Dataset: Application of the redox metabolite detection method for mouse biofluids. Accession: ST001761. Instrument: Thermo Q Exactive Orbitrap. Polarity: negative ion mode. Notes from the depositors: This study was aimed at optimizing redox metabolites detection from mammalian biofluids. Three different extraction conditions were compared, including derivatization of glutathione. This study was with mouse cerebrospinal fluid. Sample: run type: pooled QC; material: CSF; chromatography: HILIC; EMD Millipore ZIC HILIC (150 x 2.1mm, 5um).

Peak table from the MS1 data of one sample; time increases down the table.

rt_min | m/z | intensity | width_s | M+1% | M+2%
10.30 | 381.005 | 3.0e4 | 15 | - | -
10.30 | 126.020 | 2.9e4 | 66 | - | -
10.30 | 168.955 | 2.9e4 | 40 | - | -
10.30 | 249.171 | 2.4e4 | 25 | - | -
10.33 | 74.991 | 9.3e4 | 163 | - | -
10.33 | 149.097 | 5.2e4 | 519 | - | -
10.33 | 372.971 | 3.3e4 | 15 | - | -
10.33 | 134.047 | 3.2e4 | 33 | - | -
10.33 | 135.057 | 2.7e4 | 18 | - | -
10.37 | 96.977 | 9.9e4 | 13 | - | -
10.37 | 177.004 | 9.3e4 | 15 | - | -
10.37 | 297.883 | 3.5e4 | 13 | - | -
10.37 | 200.020 | 2.8e4 | 9 | - | -
10.39 | 306.985 | 7.9e4 | 7 | - | -
10.39 | 377.017 | 5.1e4 | 10 | - | -
10.39 | 257.981 | 4.6e4 | 4 | - | -
10.41 | 100.040 | 1.2e5 | 61 | - | -
10.41 | 103.004 | 1.1e5 | 28 | - | -
10.41 | 172.025 | 3.1e4 | 44 | - | -
10.41 | 188.020 | 2.6e4 | 26 | - | -
10.41 | 199.134 | 2.3e4 | 26 | - | -
10.44 | 247.031 | 1.1e5 | 13 | - | -
10.44 | 192.973 | 9.3e4 | 22 | - | -
10.44 | 252.994 | 6.1e4 | 19 | - | -
10.44 | 275.125 | 5.9e4 | 11 | - | -
10.44 | 391.014 | 3.3e4 | 12 | - | -
10.44 | 412.995 | 2.5e4 | 15 | - | -
10.44 | 211.134 | 2.4e4 | 11 | - | -
10.48 | 350.995 | 2.4e4 | 13 | - | -
10.52 | 133.014 | 2.4e5 | 9 | - | -
10.52 | 380.048 | 5.7e4 | 16 | 16 | -
10.52 | 237.124 | 5.4e4 | 24 | - | -
10.52 | 94.993 | 4.9e4 | 74 | - | -
10.52 | 159.066 | 3.7e4 | 48 | - | -
10.52 | 112.004 | 2.6e4 | 18 | - | -
10.52 | 140.966 | 2.6e4 | 20 | - | -
10.52 | 232.925 | 2.4e4 | 8 | - | -
10.52 | 155.000 | 2.3e4 | 13 | - | -
10.55 | 140.978 | 5.2e4 | 20 | - | -
10.55 | 198.954 | 4.3e4 | 22 | - | -
10.55 | 228.932 | 4.3e4 | 13 | - | -
10.55 | 294.083 | 3.7e4 | 26 | - | -
10.55 | 114.020 | 3.2e4 | 125 | - | -
10.55 | 180.958 | 3.2e4 | 13 | - | -
10.55 | 262.907 | 2.3e4 | 11 | - | -
10.59 | 198.986 | 1.3e5 | 18 | - | -
10.59 | 182.010 | 9.6e4 | 24 | - | -
10.59 | 351.057 | 7.1e4 | 5 | - | -
10.59 | 122.968 | 6.4e4 | 18 | - | -
10.59 | 140.012 | 5.6e4 | 15 | - | -
10.59 | 188.939 | 5.6e4 | 15 | - | -
10.59 | 162.960 | 4.5e4 | 13 | - | -
10.59 | 86.025 | 4.4e4 | 26 | - | -
10.59 | 193.035 | 3.8e4 | 26 | - | -
10.59 | 206.031 | 3.7e4 | 22 | - | -
10.59 | 366.068 | 3.3e4 | 24 | - | -
10.59 | 206.950 | 3.2e4 | 18 | - | -
10.59 | 204.913 | 2.8e4 | 13 | - | -
10.59 | 166.015 | 2.7e4 | 20 | - | -
10.59 | 174.004 | 2.4e4 | 13 | - | -
10.59 | 165.997 | 2.3e4 | 31 | - | -
10.63 | 306.986 | 4.2e5 | 4 | 15 | 11
10.63 | 257.982 | 3.7e5 | 4 | - | -
10.63 | 115.004 | 3.2e5 | 13 | - | -
10.63 | 90.971 | 2.0e5 | 75 | - | -
10.63 | 364.991 | 1.4e5 | 5 | - | -
10.63 | 156.943 | 1.0e5 | 20 | - | -
10.63 | 259.985 | 8.0e4 | 6 | - | -
10.63 | 110.991 | 7.8e4 | 9 | - | -
10.63 | 570.999 | 6.5e4 | 4 | - | -
10.63 | 426.938 | 6.4e4 | 9 | - | -
10.63 | 222.915 | 6.4e4 | 14 | - | -
10.63 | 98.025 | 6.3e4 | 135 | - | -
10.63 | 155.000 | 5.1e4 | 7 | - | -
10.63 | 201.003 | 4.9e4 | 33 | - | -
10.63 | 260.993 | 4.3e4 | 7 | - | -
10.63 | 375.038 | 3.9e4 | 12 | - | -
10.63 | 151.994 | 2.8e4 | 13 | - | -
10.66 | 365.037 | 1.2e5 | 13 | - | -
10.66 | 273.073 | 1.1e5 | 13 | 12 | -
10.66 | 345.058 | 4.9e4 | 14 | - | -
10.66 | 258.921 | 2.7e4 | 18 | - | -
10.66 | 102.020 | 2.5e4 | 18 | - | -
10.70 | 177.029 | 9.6e4 | 31 | - | -
10.70 | 78.959 | 6.4e4 | 55 | - | -
10.70 | 333.059 | 4.1e4 | 9 | - | -
10.70 | 146.994 | 3.1e4 | 9 | - | -
10.70 | 197.007 | 3.0e4 | 13 | - | -
10.70 | 278.999 | 2.9e4 | 9 | - | -
10.70 | 118.952 | 2.7e4 | 11 | - | -
10.70 | 133.066 | 2.5e4 | 31 | - | -
10.70 | 421.024 | 2.5e4 | 14 | - | -
10.70 | 242.055 | 2.3e4 | 13 | - | -
10.72 | 428.991 | 2.7e4 | 9 | - | -
10.73 | 348.956 | 6.7e4 | 10 | - | -
10.73 | 261.949 | 6.3e4 | 20 | - | -
10.73 | 425.039 | 4.5e4 | 10 | - | -
10.73 | 93.019 | 4.3e4 | 20 | - | -
10.73 | 290.971 | 3.9e4 | 10 | - | -
10.73 | 178.096 | 3.5e4 | 52 | - | -
10.73 | 217.035 | 2.7e4 | 9 | - | -
10.73 | 123.009 | 2.3e4 | 28 | - | -
10.75 | 393.012 | 2.0e5 | 16 | - | -
10.75 | 407.009 | 3.6e4 | 10 | - | -
10.77 | 96.977 | 1.0e5 | 15 | - | -
10.77 | 326.974 | 9.0e4 | 21 | - | -
10.77 | 392.016 | 5.2e4 | 11 | - | -
10.77 | 475.969 | 2.5e4 | 7 | - | -
10.79 | 259.984 | 5.0e4 | 7 | - | -
10.81 | 306.985 | 3.8e5 | 4 | - | -
10.81 | 391.033 | 3.2e5 | 4 | 11 | -
10.81 | 127.004 | 2.3e5 | 26 | - | -
10.81 | 257.981 | 2.3e5 | 4 | - | -
10.81 | 390.037 | 8.8e4 | 4 | - | -
10.81 | 426.937 | 8.6e4 | 5 | - | -
10.81 | 602.988 | 5.4e4 | 4 | - | -
10.81 | 406.032 | 4.6e4 | 10 | - | -
10.81 | 308.981 | 4.2e4 | 4 | - | -
10.81 | 556.979 | 4.1e4 | 13 | - | -
10.81 | 207.004 | 3.9e4 | 18 | - | -
10.81 | 229.986 | 3.2e4 | 7 | - | -
10.81 | 328.938 | 3.1e4 | 16 | - | -
10.81 | 394.016 | 2.7e4 | 16 | 32 | -
10.81 | 350.976 | 2.3e4 | 15 | - | -
10.81 | 372.066 | 2.3e4 | 15 | - | -
10.83 | 474.964 | 1.3e5 | 18 | - | -
10.84 | 157.012 | 4.2e5 | 39 | - | -
10.84 | 480.983 | 1.6e5 | 34 | 15 | 7
10.84 | 704.974 | 6.3e4 | 22 | - | -
10.84 | 168.013 | 6.2e4 | 22 | - | -
10.84 | 244.971 | 4.3e4 | 8 | - | -
10.84 | 438.995 | 4.2e4 | 13 | - | -
10.84 | 134.988 | 4.1e4 | 7 | - | -
10.84 | 187.061 | 2.9e4 | 44 | - | -
10.84 | 496.957 | 2.7e4 | 15 | - | -
10.84 | 466.987 | 2.5e4 | 26 | - | -
10.84 | 201.113 | 2.4e4 | 35 | - | -
10.84 | 130.051 | 2.4e4 | 18 | - | -
10.86 | 456.993 | 1.4e5 | 14 | - | -
10.86 | 667.025 | 3.5e4 | 19 | - | -
10.88 | 75.009 | 2.3e5 | 22 | - | -
10.88 | 452.982 | 2.0e5 | 15 | 14 | -
10.88 | 135.024 | 1.9e5 | 13 | - | -
10.88 | 135.034 | 1.7e5 | 15 | - | -
10.88 | 363.069 | 7.9e4 | 23 | - | -
10.88 | 710.991 | 7.9e4 | 20 | - | -
10.88 | 135.037 | 7.5e4 | 20 | - | -
10.88 | 135.023 | 7.3e4 | 15 | - | -
10.88 | 262.972 | 5.8e4 | 26 | - | -
10.88 | 135.038 | 5.6e4 | 15 | - | -
10.88 | 135.072 | 4.3e4 | 15 | - | -
10.88 | 682.992 | 4.3e4 | 15 | - | -
10.88 | 173.082 | 3.7e4 | 105 | - | -
10.88 | 726.957 | 3.5e4 | 26 | - | -
10.88 | 445.005 | 3.2e4 | 18 | - | -
10.88 | 438.008 | 3.1e4 | 13 | - | -
10.88 | 299.044 | 2.9e4 | 8 | - | -
10.88 | 172.986 | 2.7e4 | 35 | - | -
10.90 | 379.966 | 2.6e4 | 16 | - | -
10.92 | 117.019 | 3.3e5 | 37 | - | -
10.92 | 391.033 | 3.2e5 | 4 | 24 | -
10.92 | 578.961 | 2.5e5 | 28 | 21 | -
10.92 | 169.992 | 2.1e5 | 42 | - | -
10.92 | 407.028 | 2.1e5 | 14 | - | -
10.92 | 351.038 | 1.9e5 | 8 | 13 | -
10.92 | 88.988 | 1.6e5 | 26 | - | -
10.92 | 415.037 | 1.6e5 | 14 | 14 | -
10.92 | 602.988 | 1.5e5 | 4 | - | -
10.92 | 332.063 | 1.3e5 | 20 | - | -
10.92 | 426.937 | 1.3e5 | 5 | - | -
10.92 | 259.985 | 1.2e5 | 5 | - | -
10.92 | 390.037 | 1.1e5 | 4 | - | -
10.92 | 379.033 | 9.6e4 | 7 | - | -
10.92 | 689.010 | 8.7e4 | 20 | 16 | -
10.92 | 72.993 | 8.1e4 | 26 | - | -
10.92 | 364.991 | 8.0e4 | 5 | - | -
10.92 | 350.042 | 6.5e4 | 4 | - | -
10.92 | 308.981 | 5.6e4 | 4 | - | -
10.92 | 229.986 | 5.6e4 | 6 | - | -
10.92 | 260.992 | 5.5e4 | 7 | - | -
10.92 | 387.016 | 5.1e4 | 32 | - | -
10.92 | 437.007 | 5.1e4 | 15 | - | -
10.92 | 460.900 | 4.3e4 | 4 | - | -
10.92 | 309.992 | 4.0e4 | 27 | - | -
10.92 | 457.996 | 3.5e4 | 10 | - | -
10.92 | 123.056 | 2.9e4 | 13 | - | -
10.92 | 279.053 | 2.8e4 | 11 | - | -
10.92 | 473.170 | 2.7e4 | 14 | - | -
10.92 | 179.989 | 2.7e4 | 88 | - | -
10.92 | 163.077 | 2.4e4 | 31 | - | -
10.92 | 389.017 | 2.3e4 | 24 | - | -
10.94 | 368.009 | 1.3e5 | 19 | 20 | -
10.95 | 135.025 | 2.2e5 | 15 | - | -
10.95 | 310.989 | 1.6e5 | 25 | - | -
10.95 | 104.035 | 1.2e5 | 18 | - | -
10.95 | 244.962 | 5.8e4 | 40 | - | -
10.95 | 288.976 | 4.6e4 | 21 | - | -
10.97 | 365.084 | 1.2e5 | 16 | - | -
10.99 | 176.020 | 1.3e5 | 15 | - | -
10.99 | 167.038 | 3.3e4 | 39 | - | -
10.99 | 261.966 | 3.2e4 | 16 | - | -
10.99 | 134.047 | 3.1e4 | 11 | - | -
10.99 | 151.077 | 2.6e4 | 61 | - | -
10.99 | 133.066 | 2.5e4 | 13 | - | -
11.01 | 326.961 | 3.4e4 | 27 | - | -
11.03 | 111.020 | 2.9e4 | 28 | - | -
11.03 | 112.999 | 2.5e4 | 22 | - | -
11.03 | 119.035 | 2.5e4 | 55 | - | -
11.05 | 257.981 | 2.6e5 | 4 | - | -
11.05 | 259.984 | 9.6e4 | 6 | - | -
11.05 | 602.988 | 9.6e4 | 5 | 29 | -
11.05 | 260.992 | 5.7e4 | 4 | - | -
11.06 | 391.033 | 2.9e5 | 4 | - | -
11.06 | 426.937 | 1.4e5 | 3 | - | -
11.06 | 155.000 | 8.6e4 | 15 | - | -
11.06 | 364.991 | 8.4e4 | 3 | - | -
11.06 | 390.037 | 7.6e4 | 4 | - | -
11.06 | 155.993 | 6.0e4 | 9 | - | -
11.06 | 372.004 | 5.9e4 | 16 | 17 | -
11.06 | 388.966 | 4.4e4 | 36 | - | -
11.06 | 546.987 | 4.3e4 | 23 | 39 | -
11.06 | 295.885 | 4.3e4 | 4 | - | -
11.06 | 92.025 | 3.5e4 | 175 | - | -
11.06 | 297.883 | 3.3e4 | 4 | - | -
11.06 | 108.004 | 3.0e4 | 24 | - | -
11.06 | 404.028 | 2.8e4 | 4 | - | -
11.06 | 130.015 | 2.7e4 | 9 | - | -
11.06 | 238.007 | 2.4e4 | 29 | - | -
11.06 | 366.088 | 2.3e4 | 13 | - | -
11.06 | 144.030 | 2.3e4 | 37 | - | -
11.08 | 239.004 | 7.8e4 | 34 | - | -
11.10 | 154.996 | 2.3e4 | 20 | - | -
11.14 | 250.979 | 3.7e4 | 45 | - | -
11.14 | 223.076 | 2.5e4 | 37 | - | -
11.14 | 370.938 | 2.4e4 | 16 | - | -
11.17 | 306.986 | 1.9e5 | 3 | - | -
11.17 | 118.999 | 1.9e5 | 9 | - | -
11.17 | 206.989 | 1.2e5 | 46 | - | -
11.17 | 257.981 | 8.2e4 | 4 | - | -
11.17 | 426.937 | 6.1e4 | 4 | - | -
11.17 | 201.113 | 2.8e4 | 11 | - | -
11.21 | 284.954 | 7.2e4 | 33 | - | -
11.21 | 254.989 | 3.8e4 | 21 | - | -
11.21 | 268.977 | 3.3e4 | 30 | - | -
11.21 | 496.947 | 2.7e4 | 15 | - | -
11.25 | 149.010 | 5.2e4 | 124 | - | -
11.25 | 350.926 | 3.7e4 | 28 | - | -
11.25 | 206.031 | 2.7e4 | 22 | - | -
11.25 | 159.103 | 2.5e4 | 35 | - | -
11.28 | 90.971 | 1.9e5 | 59 | - | -
11.28 | 367.052 | 1.7e5 | 4 | - | -
11.28 | 426.937 | 1.6e5 | 7 | - | -
11.28 | 391.033 | 1.0e5 | 6 | - | -
11.28 | 332.063 | 9.9e4 | 6 | - | -
11.28 | 110.991 | 9.3e4 | 9 | - | -
11.28 | 364.991 | 8.5e4 | 8 | - | -
11.28 | 460.901 | 4.8e4 | 14 | - | -
11.28 | 220.147 | 3.7e4 | 7 | - | -
11.28 | 278.999 | 3.7e4 | 10 | - | -
11.28 | 192.023 | 3.3e4 | 31 | - | -
11.28 | 185.118 | 3.3e4 | 57 | - | -
11.28 | 326.188 | 3.2e4 | 18 | - | -
11.28 | 199.991 | 3.2e4 | 33 | - | -
11.28 | 154.087 | 2.5e4 | 26 | - | -
11.32 | 290.971 | 6.4e4 | 28 | - | -
11.32 | 259.022 | 4.0e4 | 11 | - | -
11.35 | 110.025 | 2.9e5 | 63 | - | -
11.35 | 200.986 | 3.6e4 | 35 | - | -
11.35 | 224.916 | 2.6e4 | 15 | - | -
11.39 | 117.019 | 2.5e5 | 20 | - | -
11.39 | 172.958 | 2.3e5 | 22 | - | -
11.39 | 96.977 | 9.0e4 | 11 | - | -
11.39 | 306.986 | 8.5e4 | 5 | - | -
11.39 | 257.982 | 5.3e4 | 4 | - | -
11.39 | 356.943 | 3.4e4 | 27 | - | -
11.39 | 93.019 | 3.2e4 | 11 | - | -
11.39 | 158.944 | 2.9e4 | 24 | - | -
11.39 | 312.172 | 2.4e4 | 7 | - | -
11.39 | 153.031 | 2.3e4 | 48 | - | -
11.39 | 142.981 | 2.3e4 | 11 | - | -
11.39 | 166.066 | 2.3e4 | 11 | - | -
11.43 | 140.978 | 6.5e4 | 46 | - | -
11.43 | 380.048 | 5.7e4 | 12 | - | -
11.43 | 152.981 | 3.1e4 | 31 | - | -
11.43 | 204.913 | 3.1e4 | 22 | - | -
11.43 | 126.020 | 3.0e4 | 55 | - | -
11.43 | 123.056 | 2.6e4 | 61 | - | -
11.43 | 197.977 | 2.4e4 | 22 | - | -
11.45 | 222.915 | 8.5e4 | 20 | - | -
11.46 | 188.020 | 4.2e4 | 18 | - | -
11.46 | 180.958 | 3.1e4 | 28 | - | -
11.46 | 213.143 | 2.6e4 | 81 | - | -
11.46 | 118.952 | 2.5e4 | 46 | - | -
11.50 | 228.932 | 6.4e4 | 22 | - | -
11.50 | 127.999 | 4.7e4 | 44 | - | -
11.50 | 262.907 | 3.3e4 | 18 | - | -
11.50 | 148.033 | 3.1e4 | 53 | - | -
11.54 | 129.019 | 3.9e5 | 28 | - | -
11.54 | 362.085 | 6.1e4 | 14 | - | -
11.54 | 312.008 | 3.8e4 | 32 | - | -
11.54 | 257.982 | 2.6e4 | 8 | - | -
11.54 | 123.009 | 2.6e4 | 20 | - | -
11.54 | 158.010 | 2.3e4 | 18 | - | -
11.57 | 216.934 | 9.0e4 | 20 | - | -
11.57 | 234.932 | 2.9e4 | 20 | - | -
11.57 | 168.961 | 2.7e4 | 18 | - | -
11.57 | 138.988 | 2.4e4 | 20 | - | -
11.61 | 223.134 | 2.5e4 | 8 | - | -
11.61 | 111.028 | 2.4e4 | 15 | - | -
11.63 | 289.949 | 3.9e4 | 21 | 24 | -
11.63 | 321.008 | 3.9e4 | 11 | - | -
11.65 | 209.030 | 3.1e5 | 28 | 9 | -
11.65 | 110.970 | 3.0e5 | 15 | - | -
11.65 | 210.972 | 2.2e5 | 22 | - | -
11.65 | 150.963 | 1.4e5 | 18 | - | -
11.65 | 366.928 | 7.1e4 | 21 | - | -
11.65 | 128.968 | 7.0e4 | 20 | - | -
11.65 | 244.929 | 5.2e4 | 14 | - | -
11.65 | 278.015 | 4.2e4 | 16 | - | -
11.65 | 336.058 | 3.3e4 | 23 | - | -
11.65 | 348.917 | 2.8e4 | 15 | - | -
11.65 | 278.905 | 2.4e4 | 13 | - | -
11.65 | 128.981 | 2.3e4 | 15 | - | -
11.68 | 200.965 | 3.4e5 | 15 | - | -
11.68 | 220.940 | 1.3e5 | 11 | - | -
11.68 | 144.946 | 1.0e5 | 18 | - | -
11.68 | 287.953 | 1.0e5 | 19 | - | -
11.68 | 201.052 | 8.8e4 | 18 | - | -
11.68 | 184.938 | 7.0e4 | 20 | - | -
11.68 | 209.976 | 6.3e4 | 20 | - | -
11.68 | 89.991 | 5.5e4 | 15 | - | -
11.68 | 202.941 | 4.3e4 | 11 | - | -
11.68 | 250.910 | 4.2e4 | 19 | - | -
11.68 | 290.947 | 4.2e4 | 11 | - | -
11.68 | 312.943 | 4.0e4 | 8 | - | -
11.68 | 364.053 | 4.0e4 | 11 | - | -
11.68 | 281.015 | 3.9e4 | 18 | - | -
11.68 | 222.935 | 3.9e4 | 13 | - | -
11.68 | 148.955 | 3.5e4 | 9 | - | -
11.68 | 132.995 | 3.4e4 | 15 | - | -
11.68 | 148.967 | 3.2e4 | 20 | - | -
11.68 | 334.925 | 2.8e4 | 9 | - | -
11.70 | 288.950 | 3.6e5 | 19 | - | -
11.72 | 96.960 | 2.9e5 | 9 | - | -
11.72 | 138.020 | 1.4e5 | 239 | - | -
11.72 | 270.939 | 1.2e5 | 18 | - | -
11.72 | 582.980 | 4.8e4 | 20 | 25 | 8
11.72 | 238.912 | 3.9e4 | 13 | - | -
11.72 | 342.896 | 2.4e4 | 10 | - | -
11.76 | 110.025 | 2.8e5 | 18 | - | -
11.76 | 265.020 | 1.4e5 | 4 | - | -
11.76 | 204.999 | 9.1e4 | 18 | - | -
11.76 | 208.938 | 7.2e4 | 11 | - | -
11.76 | 166.044 | 4.2e4 | 28 | - | -
11.76 | 306.985 | 3.7e4 | 6 | - | -
11.76 | 639.137 | 3.4e4 | 14 | - | -
11.76 | 177.029 | 3.3e4 | 13 | - | -
11.76 | 185.969 | 3.2e4 | 18 | - | -
11.76 | 256.927 | 2.9e4 | 21 | - | -
11.76 | 252.901 | 2.7e4 | 13 | - | -
11.76 | 230.919 | 2.7e4 | 9 | - | -
11.79 | 308.073 | 8.9e4 | 13 | - | -
11.79 | 390.982 | 4.0e4 | 14 | - | -
11.79 | 221.182 | 2.8e4 | 11 | - | -
11.83 | 617.155 | 1.4e5 | 13 | 29 | -
11.83 | 219.015 | 2.7e4 | 9 | - | -
11.83 | 223.076 | 2.4e4 | 9 | - | -
11.87 | 216.909 | 3.0e5 | 11 | - | -
11.87 | 313.004 | 1.3e5 | 37 | 8 | -
11.87 | 238.892 | 8.1e4 | 10 | - | -
11.87 | 152.918 | 7.8e4 | 15 | - | -
11.87 | 98.956 | 7.5e4 | 15 | - | -
11.87 | 192.910 | 6.2e4 | 18 | - | -
11.87 | 194.928 | 6.0e4 | 11 | - | -
11.87 | 260.873 | 5.9e4 | 11 | - | -
11.87 | 365.037 | 5.3e4 | 11 | - | -
11.87 | 258.882 | 4.4e4 | 9 | - | -
11.87 | 336.859 | 4.2e4 | 8 | - | -
11.87 | 116.983 | 3.7e4 | 26 | - | -
11.87 | 123.009 | 3.5e4 | 33 | - | -
11.87 | 134.916 | 3.3e4 | 13 | - | -
11.87 | 176.933 | 3.2e4 | 13 | - | -
11.87 | 136.940 | 3.1e4 | 15 | - | -
11.87 | 358.841 | 2.7e4 | 9 | - | -
11.87 | 272.041 | 2.7e4 | 11 | - | -
11.87 | 232.874 | 2.5e4 | 9 | - | -
11.87 | 174.909 | 2.4e4 | 9 | - | -
11.89 | 264.899 | 2.6e4 | 19 | - | -
11.90 | 154.015 | 2.8e5 | 24 | 9 | -
11.90 | 158.935 | 1.6e5 | 20 | - | -
11.90 | 186.005 | 1.5e5 | 20 | - | -
11.90 | 224.906 | 9.2e4 | 15 | - | -
11.90 | 142.015 | 8.1e4 | 18 | - | -
11.90 | 124.017 | 5.0e4 | 13 | - | -
11.90 | 216.919 | 2.9e4 | 15 | - | -
11.90 | 218.944 | 2.8e4 | 13 | - | -
11.90 | 218.905 | 2.4e4 | 9 | - | -
11.90 | 97.030 | 2.3e4 | 59 | - | -
11.92 | 372.971 | 2.8e4 | 7 | - | -
11.94 | 236.912 | 2.8e4 | 13 | - | -
